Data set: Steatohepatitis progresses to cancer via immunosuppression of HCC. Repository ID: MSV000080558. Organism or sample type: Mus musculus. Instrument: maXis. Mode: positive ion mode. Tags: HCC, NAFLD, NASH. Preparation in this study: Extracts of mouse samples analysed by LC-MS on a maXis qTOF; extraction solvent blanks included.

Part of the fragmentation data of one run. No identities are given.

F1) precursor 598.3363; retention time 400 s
LARGE (>40%): m/z 208.0604; 162.0537
MEDIUM (10-40%): m/z 355.2674; 299.2664; 146.0583; 356.2733; 190.0451
SMALL (<10%): m/z 318.2954; 209.0631; 273.1861; 575.3006; 147.1159; 351.1625; 580.3315; 373.2608; 422.2552; 191.0645; 201.1611; 340.2889; 474.3022; 284.0923; 473.4358

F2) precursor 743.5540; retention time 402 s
LARGE (>40%): m/z 426.2629; 318.2996
MEDIUM (10-40%): m/z 285.2419; 319.3036; 427.2644; 300.2871
SMALL (<10%): m/z 286.2484; 254.2433; 282.2773; 365.2164; 408.2621; 184.0696; 129.1019; 127.0508; 173.0208; 394.1938; 470.7615; 730.9166; 741.4600; 335.1843; 112.0645; 234.1498

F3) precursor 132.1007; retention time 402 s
LARGE (>40%): m/z 132.1002; 86.0947
MEDIUM (10-40%): m/z 121.9619
SMALL (<10%): m/z 109.0172; 90.0507

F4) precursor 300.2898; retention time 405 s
LARGE (>40%): m/z 300.2909; 282.2777; 280.2629
MEDIUM (10-40%): m/z 281.2784; 238.2530; 272.1282; 235.1982; 129.0896; 253.2168; 264.2626; 93.0672; 260.9426; 147.1692; 217.1982; 269.1858; 141.1598; 195.9538; 229.9418; 259.1325
SMALL (<10%): m/z 85.0640; 206.9650; 275.1306

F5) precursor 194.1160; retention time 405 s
LARGE (>40%): m/z 194.1168
MEDIUM (10-40%): m/z 169.9695; 135.0419; 159.0004
SMALL (<10%): m/z 128.9887; 135.1175; 128.9641; 115.9975; 171.1495; 170.9621; 151.9414; 164.9846; 116.9819; 179.0741; 178.1404; 167.9211

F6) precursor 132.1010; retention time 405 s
LARGE (>40%): m/z 132.1002; 86.0939
MEDIUM (10-40%): m/z 121.9624; 100.9931; 87.0984; 123.0783
SMALL (<10%): m/z 116.0655; 90.9752; 113.9559

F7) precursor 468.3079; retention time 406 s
LARGE (>40%): m/z 468.3108; 184.0736
MEDIUM (10-40%): m/z 466.3703; 104.1041; 177.1630; 285.2389; 185.1315; 86.0946; 124.9989
SMALL (<10%): m/z 301.2424; 203.1821; 119.0866; 407.2823; 465.3326; 159.1134; 329.2678; 426.3144; 204.0987; 253.1988; 373.2373; 457.8050; 203.1497

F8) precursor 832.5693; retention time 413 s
LARGE (>40%): m/z 299.2585; 440.2771
MEDIUM (10-40%): m/z 300.2625; 441.2789; 437.1949
SMALL (<10%): m/z 301.2661; 438.1988; 357.2773; 243.2317; 442.2833; 268.2635; 632.4013; 436.2626; 632.9179; 187.1479; 445.1968

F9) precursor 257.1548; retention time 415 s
LARGE (>40%): m/z 234.1367; 233.1302; 225.1343
MEDIUM (10-40%): m/z 246.1444; 151.0655; 238.1373; 159.1132; 233.0718; 95.0861; 216.1331; 168.0867; 186.0932; 178.8247; 193.1264; 239.1527; 224.1250; 243.1466; 81.0663; 186.0436; 133.0957; 154.9374; 183.1001

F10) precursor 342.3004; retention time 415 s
LARGE (>40%): m/z 342.3011
MEDIUM (10-40%): m/z 298.2743; 280.2660
SMALL (<10%): m/z 88.0731; 281.2690; 299.2757; 300.2758; 340.3384; 95.0829; 263.2336; 340.6726; 81.0678; 296.7076; 251.2573; 317.1763; 326.3012; 321.1173; 126.0415; 296.1587; 161.1319; 250.2498; 334.2229

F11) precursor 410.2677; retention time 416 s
LARGE (>40%): m/z 410.2678; 238.2536
MEDIUM (10-40%): m/z 256.2626; 239.2559
SMALL (<10%): m/z 408.3201; 357.2780; 155.0078; 355.2649; 336.2297; 373.2683; 392.2555; 129.1036; 84.0763; 147.1178; 198.0506; 367.2317; 287.3101; 130.0804; 359.2804; 201.1620; 178.0967; 159.1125

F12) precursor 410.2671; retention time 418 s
LARGE (>40%): m/z 410.2675; 238.2529
SMALL (<10%): m/z 256.2683; 392.2579; 408.3110; 239.2545; 142.0272; 98.9808; 357.2780; 336.2341; 177.1610; 395.2791; 320.2958; 408.2314; 233.1904; 201.1641; 257.2656; 238.2200; 171.1380; 155.0104; 367.2286; 375.3763

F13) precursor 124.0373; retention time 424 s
LARGE (>40%): m/z 124.0384
SMALL (<10%): m/z 102.0374; 113.9507; 79.0547

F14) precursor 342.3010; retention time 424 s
LARGE (>40%): m/z 342.3013
MEDIUM (10-40%): m/z 298.2750; 280.2638; 326.2334
SMALL (<10%): m/z 133.0596; 299.2803; 87.0534; 327.2382; 88.0727; 262.2569; 324.2904; 340.2860; 81.0695; 250.2563; 325.2610; 281.2688; 149.1373; 326.3036; 110.1052; 97.0989; 116.0326; 228.2334

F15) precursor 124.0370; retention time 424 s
LARGE (>40%): m/z 124.0379
SMALL (<10%): m/z 107.0261

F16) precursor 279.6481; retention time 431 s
LARGE (>40%): m/z 240.0988
MEDIUM (10-40%): m/z 154.9417; 241.1087; 184.0721; 136.1163; 214.1463; 213.9558; 263.0815; 130.9989; 201.0450; 147.1169; 271.1395; 226.0049; 265.1582; 249.3130; 266.1110; 81.0663; 110.1173; 217.0337; 228.9815; 124.9869; 165.0496

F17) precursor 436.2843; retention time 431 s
LARGE (>40%): m/z 436.2871; 299.2599; 264.2690
MEDIUM (10-40%): m/z 268.2657; 422.2702; 282.2801; 362.2485; 147.1149; 93.0669; 383.2866; 111.0796; 434.3627; 264.2327; 203.1816
SMALL (<10%): m/z 322.1483; 250.1421; 189.1661; 122.1049; 417.3357; 117.0888; 201.1597; 184.1216

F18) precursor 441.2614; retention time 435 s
LARGE (>40%): m/z 155.0089; 441.2629; 229.0474
MEDIUM (10-40%): m/z 173.0203; 98.9810; 367.2258; 439.3574; 269.2472; 191.1777
SMALL (<10%): m/z 439.2871; 97.0991; 299.2611; 439.3184; 189.1576; 204.1824; 147.1174; 83.0818; 247.1725; 249.1876; 395.3298; 177.1608; 173.1288

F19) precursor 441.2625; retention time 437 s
LARGE (>40%): m/z 155.0095; 441.2635; 229.0478
MEDIUM (10-40%): m/z 439.3601; 173.0216; 98.9826; 299.2597; 203.1798; 439.2766; 189.1634; 191.1813
SMALL (<10%): m/z 133.1014; 121.1016; 159.1200; 367.2204; 269.2465; 137.1307; 109.0957; 111.1150; 173.1278; 204.1822; 119.0836

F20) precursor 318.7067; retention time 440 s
LARGE (>40%): m/z 307.1994
MEDIUM (10-40%): m/z 257.1672; 316.2015; 307.6982; 297.1561; 282.2825; 239.1554; 266.1772; 175.1522; 313.0115; 304.6927; 243.1749
SMALL (<10%): m/z 308.1443; 316.7003; 283.1539; 230.1472; 308.7111; 180.0983; 238.1201; 306.6736; 201.1661; 301.2188

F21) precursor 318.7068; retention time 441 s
LARGE (>40%): m/z 307.1971
MEDIUM (10-40%): m/z 306.1788; 307.7014; 295.6905; 295.1622; 300.2865; 275.1770; 286.6824; 95.0853; 123.1151; 248.1632; 277.6969; 308.2063; 282.2816; 305.1845; 283.1588; 275.2074; 276.1257; 116.0006; 206.1381; 257.1779; 277.1753

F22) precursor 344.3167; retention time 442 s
LARGE (>40%): m/z 344.3166
MEDIUM (10-40%): m/z 300.2893; 282.2794
SMALL (<10%): m/z 301.2905; 88.0731; 270.2783; 252.2672; 283.2809; 254.2851; 264.2680; 326.3072; 302.2932; 95.0831; 342.3003; 97.0975; 265.2542; 284.2873; 278.2877; 93.0649; 271.2847

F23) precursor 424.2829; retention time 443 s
LARGE (>40%): m/z 424.2834
MEDIUM (10-40%): m/z 252.2687; 270.2797
SMALL (<10%): m/z 253.2722; 406.2726; 350.2465; 155.0096; 381.2383; 198.0515; 271.2802; 407.2755; 142.0276; 406.2314; 152.0360; 351.2531; 422.3612; 254.1367

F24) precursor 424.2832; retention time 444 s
LARGE (>40%): m/z 424.2827; 252.2681
MEDIUM (10-40%): m/z 270.2792
SMALL (<10%): m/z 253.2718; 406.2718; 155.0103; 350.2478; 381.2349; 271.2799; 198.0506; 142.0247; 351.2455; 213.1692; 422.3404; 179.0824; 200.1456; 274.7839; 407.2667; 409.3505; 91.9885; 252.8250; 283.2584

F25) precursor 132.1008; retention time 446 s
LARGE (>40%): m/z 132.1005
MEDIUM (10-40%): m/z 86.0935; 113.9629; 121.9590
SMALL (<10%): m/z 119.0015

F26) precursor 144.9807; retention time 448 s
LARGE (>40%): m/z 121.9642; 144.9809
MEDIUM (10-40%): m/z 131.9551
SMALL (<10%): m/z 123.9584; 128.0802; 132.9600; 142.0263; 133.9566

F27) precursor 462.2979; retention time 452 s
LARGE (>40%): m/z 462.2988
MEDIUM (10-40%): m/z 290.2851; 308.2970
SMALL (<10%): m/z 444.2891; 291.2870; 247.2411; 388.2657; 155.0108; 95.0831; 149.0946; 133.1020; 109.1006; 460.3475; 442.3499; 175.1476; 460.3207; 149.1300; 389.2654; 142.0248; 198.0522; 152.1477; 93.0676

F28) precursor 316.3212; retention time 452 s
LARGE (>40%): m/z 298.3121; 316.3233
MEDIUM (10-40%): m/z 314.2826; 280.3008; 299.2588; 268.2982; 81.0678; 299.3068; 304.0207; 279.2284; 95.0826; 226.1440; 228.9829; 275.9066; 87.0444; 225.0595
SMALL (<10%): m/z 128.9852; 133.0632; 297.3122; 271.2819; 294.1624; 301.2892

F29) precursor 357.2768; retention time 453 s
LARGE (>40%): m/z 340.2496; 133.0593; 357.2756; 87.0528
MEDIUM (10-40%): m/z 88.0362; 341.2587
SMALL (<10%): m/z 123.1184; 277.1802; 355.2455; 339.2625; 242.2465; 311.2638; 321.2460; 83.0837; 277.1536; 355.2788; 137.0592; 95.0831; 323.2236; 347.2106; 207.2090; 251.1717

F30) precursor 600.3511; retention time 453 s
LARGE (>40%): m/z 600.3523; 516.3098; 188.0918
MEDIUM (10-40%): m/z 582.3403; 122.0580; 564.3260; 152.0709; 206.1005; 276.0633; 339.2914; 517.3053; 565.3235; 220.0335
SMALL (<10%): m/z 438.3004; 170.0795; 546.3210; 583.3503; 140.0693; 134.0606; 449.1995; 266.2832; 168.0795

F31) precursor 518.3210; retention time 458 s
LARGE (>40%): m/z 518.3252; 459.2482
MEDIUM (10-40%): m/z 104.1045; 184.0716; 479.3152; 460.2516; 313.2778; 515.3189
SMALL (<10%): m/z 146.9833; 496.3418; 480.3064; 86.0930; 516.3311; 495.2801; 497.3362; 486.7932; 461.2557; 276.1598; 515.8173; 501.8856; 314.2777; 339.2935

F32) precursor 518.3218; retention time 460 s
LARGE (>40%): m/z 184.0730; 518.3224; 459.2468
MEDIUM (10-40%): m/z 479.3126; 104.1038
SMALL (<10%): m/z 124.9971; 480.3131; 457.3333; 460.2499; 287.2420; 495.8099; 81.0677; 146.0602; 361.2686; 516.3427; 515.8173; 497.3239; 313.2774; 516.2789; 515.3802; 240.2417; 339.2828

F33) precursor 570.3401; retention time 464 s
LARGE (>40%): m/z 516.3074; 570.3408; 158.0792
MEDIUM (10-40%): m/z 122.0587; 220.0368; 176.0918; 517.3145; 140.0689; 276.0634; 534.3242
SMALL (<10%): m/z 184.0721; 159.0849; 438.2980; 518.3206; 535.3214; 552.3271; 86.0593; 567.2560; 110.0547; 516.2262; 519.3287; 266.2783

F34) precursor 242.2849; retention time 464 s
LARGE (>40%): m/z 242.2846
SMALL (<10%): m/z 177.9546; 185.1199; 124.0055; 218.1372; 164.0172; 195.9613; 209.0665

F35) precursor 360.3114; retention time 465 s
LARGE (>40%): m/z 360.3120; 342.3006; 282.2802
MEDIUM (10-40%): m/z 358.3326; 264.2679; 343.3063; 324.2923; 300.2907; 283.2829; 102.0520; 265.2522; 358.2805
SMALL (<10%): m/z 270.2806; 326.2993; 252.2669; 247.2405; 358.2138; 85.0988; 284.2922; 325.2943; 102.0863; 306.2789

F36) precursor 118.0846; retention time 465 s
LARGE (>40%): m/z 118.0844
SMALL (<10%): m/z 78.0079; 94.9296

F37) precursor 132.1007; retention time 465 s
LARGE (>40%): m/z 86.0946; 132.1014
MEDIUM (10-40%): m/z 121.9651
SMALL (<10%): m/z 115.9609; 104.0059; 90.9396

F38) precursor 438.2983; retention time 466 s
LARGE (>40%): m/z 438.2991
MEDIUM (10-40%): m/z 266.2855
SMALL (<10%): m/z 284.2952; 267.2892; 420.2894; 364.2603; 395.2570; 397.2715; 155.0095; 198.0529; 422.3075; 142.0237; 285.3013; 365.2661; 268.2914; 131.0815; 396.2592; 423.3101; 395.2155; 398.2755; 140.0683; 299.2943

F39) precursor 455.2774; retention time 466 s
LARGE (>40%): m/z 155.0099; 455.2785; 229.0493
MEDIUM (10-40%): m/z 173.0214; 453.2999; 283.2630
SMALL (<10%): m/z 381.2353; 98.9811; 314.2855; 95.0843; 83.0840; 408.7625; 313.2778; 191.0716; 230.0597; 125.1314; 139.1429; 215.1053; 453.3401; 441.3367; 119.0810; 436.2830

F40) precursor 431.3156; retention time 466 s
LARGE (>40%): m/z 431.3177; 271.2080; 413.3055
MEDIUM (10-40%): m/z 253.1939; 326.2743; 414.3046; 429.2578
SMALL (<10%): m/z 429.4088; 353.1801; 415.3129; 121.0994; 251.2348; 280.2657; 119.0874; 100.0724; 157.1012; 159.1167; 132.1006; 145.0985; 409.2655; 298.2751; 197.1341

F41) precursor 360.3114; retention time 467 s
LARGE (>40%): m/z 342.3013; 360.3127; 264.2689; 282.2793
MEDIUM (10-40%): m/z 324.2910; 300.2893; 343.3051; 265.2534; 252.2698; 102.0534
SMALL (<10%): m/z 358.3300; 283.2801; 301.2917; 337.2007; 247.2346; 325.2917; 281.2503; 95.0825; 270.2761; 121.0982; 266.2662; 254.2778

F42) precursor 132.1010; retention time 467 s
LARGE (>40%): m/z 132.1020; 86.0927
MEDIUM (10-40%): m/z 113.9618
SMALL (<10%): m/z 109.0225; 106.0674; 113.9192

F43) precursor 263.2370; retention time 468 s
LARGE (>40%): m/z 263.2387
MEDIUM (10-40%): m/z 245.2277; 95.0820
SMALL (<10%): m/z 135.1150; 259.1357; 81.0668; 123.1142; 161.1337; 137.1356; 246.2301; 109.1047; 137.0948; 122.1023; 85.0654; 163.1414; 80.0305; 235.8771; 191.1775; 97.0969; 203.1835; 174.9815; 237.1013

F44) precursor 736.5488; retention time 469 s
LARGE (>40%): m/z 438.2988
MEDIUM (10-40%): m/z 439.3018; 266.2843
SMALL (<10%): m/z 284.2939; 364.2615; 267.2862; 420.2874; 440.3042; 155.0080; 285.3010; 733.4363; 142.0266; 395.2553

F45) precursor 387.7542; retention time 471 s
LARGE (>40%): m/z 387.7506; 337.2032; 355.2116
MEDIUM (10-40%): m/z 266.2898; 228.9792; 136.9322; 118.9203; 338.2131; 149.0242; 356.2150; 353.2815; 154.9451; 216.9860; 229.9879; 250.1103; 377.2377; 172.9539; 367.1527; 317.1738; 239.1364; 81.0675; 320.1972

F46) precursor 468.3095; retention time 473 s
LARGE (>40%): m/z 327.2903; 468.3091
MEDIUM (10-40%): m/z 450.3028; 328.2906; 296.2948
SMALL (<10%): m/z 313.2654; 247.1670; 407.2657; 426.1963; 83.0831; 205.0806; 427.3307; 147.1215; 225.0406; 135.1176; 258.1358; 452.3083; 466.3452; 321.3850; 97.1012; 141.0863; 192.9609

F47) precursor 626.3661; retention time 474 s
LARGE (>40%): m/z 286.0677; 626.3688; 292.2996
MEDIUM (10-40%): m/z 534.3211; 310.3154; 608.3572; 623.4451; 623.3987; 567.3242; 359.2274; 134.0596; 532.2437; 287.0637; 316.2928; 609.3693; 187.1056; 479.3128; 531.6263; 323.7635
SMALL (<10%): m/z 591.7846; 142.0243; 535.3079

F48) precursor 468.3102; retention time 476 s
LARGE (>40%): m/z 468.3108; 327.2911; 313.2758; 155.0089
MEDIUM (10-40%): m/z 314.2750; 449.2777; 328.2855; 450.2877
SMALL (<10%): m/z 216.0681; 296.2982; 198.0547; 448.3018; 205.0776; 314.3079; 254.1186; 451.3101; 177.1613; 201.1595; 459.2863; 229.0445; 453.3415; 155.1832

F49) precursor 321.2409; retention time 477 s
LARGE (>40%): m/z 321.2363
MEDIUM (10-40%): m/z 133.1009; 109.1047; 113.0984; 262.2508; 121.0992; 303.2304; 282.2538; 209.8159; 263.2489; 247.0788; 266.2579; 304.2665; 86.0570; 110.0956; 118.0275; 140.9800; 292.2615; 311.2375; 126.1377; 137.1123; 245.2259

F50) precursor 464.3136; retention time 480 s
LARGE (>40%): m/z 464.3142
MEDIUM (10-40%): m/z 292.3001; 327.2900
SMALL (<10%): m/z 310.3088; 155.0083; 293.3016; 313.2744; 173.0224; 446.3041; 450.2990; 390.2776; 198.0516; 311.3090; 327.2588; 449.2658; 391.2784; 142.0230; 95.0805; 147.1221; 462.2656; 191.1841; 293.2686

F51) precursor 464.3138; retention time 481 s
LARGE (>40%): m/z 464.3145
MEDIUM (10-40%): m/z 292.3001; 310.3113
SMALL (<10%): m/z 327.2910; 446.3046; 293.3025; 155.0089; 313.2758; 142.0264; 173.0226; 450.3013; 390.2807; 311.3131; 421.2723; 448.3240; 447.3068; 198.0513; 296.2954; 427.3460; 314.2718; 393.2438; 95.0818

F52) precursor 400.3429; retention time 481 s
LARGE (>40%): m/z 400.3428
MEDIUM (10-40%): m/z 85.0264
SMALL (<10%): m/z 341.2708; 299.1623; 144.1001; 199.0708; 300.1633; 337.2163; 95.0851; 307.2683; 85.0640; 203.0526; 283.2594; 137.0561; 294.8960; 343.2220; 282.2676; 324.2911; 84.0796; 201.1526; 398.7796; 97.1011

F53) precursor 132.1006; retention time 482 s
LARGE (>40%): m/z 132.1012; 86.0945
MEDIUM (10-40%): m/z 121.9640
SMALL (<10%): m/z 97.0061; 123.9609; 82.9353; 113.9614

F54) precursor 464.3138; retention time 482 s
LARGE (>40%): m/z 464.3141
MEDIUM (10-40%): m/z 292.3005; 310.3109
SMALL (<10%): m/z 446.3029; 327.2896; 155.0087; 293.3030; 390.2751; 198.0522; 142.0253; 173.0208; 311.3131; 421.2699; 447.3023; 423.2958; 84.0782; 98.9828; 427.3582; 137.1263; 450.3021; 462.3816; 124.0133

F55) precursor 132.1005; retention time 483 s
LARGE (>40%): m/z 86.0943; 132.1023
MEDIUM (10-40%): m/z 115.9649
SMALL (<10%): m/z 75.0180; 112.0282; 121.9653

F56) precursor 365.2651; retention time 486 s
LARGE (>40%): m/z 365.2672; 307.2658
MEDIUM (10-40%): m/z 363.2620; 363.3408
SMALL (<10%): m/z 220.1776; 125.1393; 153.0553; 346.2546; 137.1327; 257.1277; 95.0828; 320.1921; 363.6691; 230.9321; 341.7276; 123.1171; 305.8166; 308.2647; 343.1289; 123.0803; 330.2234; 349.2809

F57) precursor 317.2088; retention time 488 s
LARGE (>40%): m/z 317.2106
MEDIUM (10-40%): m/z 306.1882; 315.1913; 247.1656; 293.6876; 272.1509; 233.0709; 315.7064; 123.1178
SMALL (<10%): m/z 274.1183; 172.9549; 121.0967; 237.1114; 187.9288; 211.1440; 240.0846; 137.1326; 259.1139; 272.2211; 285.1751; 294.1745; 102.0885

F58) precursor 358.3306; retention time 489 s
LARGE (>40%): m/z 358.3324
MEDIUM (10-40%): m/z 81.0674; 135.1137; 121.0994; 231.2199; 263.1937; 310.2924; 318.0952; 189.1631; 149.1338; 275.1647; 281.9087; 164.1616; 213.1091; 215.1784; 186.1087; 102.1146; 195.1310; 287.9005; 202.0645; 109.1020; 134.1081

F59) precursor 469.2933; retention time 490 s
LARGE (>40%): m/z 155.0103; 469.2928
MEDIUM (10-40%): m/z 229.0481; 173.0203; 98.9821; 395.2557
SMALL (<10%): m/z 297.2802; 98.1017; 467.3799; 467.3105; 221.2270; 421.2716; 327.3004; 205.1577; 90.0534; 97.0971; 467.2711; 151.1430; 156.0159; 396.2612; 377.2478; 378.2602

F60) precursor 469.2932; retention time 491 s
LARGE (>40%): m/z 155.0097; 469.2936; 229.0469
MEDIUM (10-40%): m/z 173.0196; 98.9822; 395.2566
SMALL (<10%): m/z 297.2802; 97.0988; 230.0514; 156.0144; 221.2269; 111.1151; 83.0825; 125.1305; 396.2571; 298.2871; 425.3391; 174.0237; 109.1014; 95.0839; 239.2387; 81.0656

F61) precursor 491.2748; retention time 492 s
LARGE (>40%): m/z 491.2750
MEDIUM (10-40%): m/z 176.9917; 251.0286; 339.2906
SMALL (<10%): m/z 489.3353; 155.0102; 399.2204; 195.0035; 488.3078; 488.3753; 313.2734; 191.0477; 340.3049; 111.1186; 331.2947; 353.3100; 449.2885; 135.1149; 248.0167; 116.0708; 239.2419; 228.9808

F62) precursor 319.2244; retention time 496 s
LARGE (>40%): m/z 319.2259
MEDIUM (10-40%): m/z 317.1669; 306.1661; 234.2002
SMALL (<10%): m/z 281.2594; 300.2878; 189.1326; 236.1414; 279.1365; 283.6864; 276.1267; 303.2261; 314.2112; 234.0786; 314.1716; 151.0721; 265.1229; 135.1061; 163.1472; 263.1234; 177.9807; 225.1074

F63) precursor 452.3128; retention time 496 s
LARGE (>40%): m/z 452.3145
MEDIUM (10-40%): m/z 280.3011
SMALL (<10%): m/z 298.3124; 281.3043; 434.3040; 155.0098; 409.2680; 378.2775; 198.0529; 180.0288; 162.0180; 95.0834; 299.3158; 437.3378; 142.0232; 121.0985; 137.0605; 435.3018; 335.1654; 123.0554; 97.0993; 361.2693
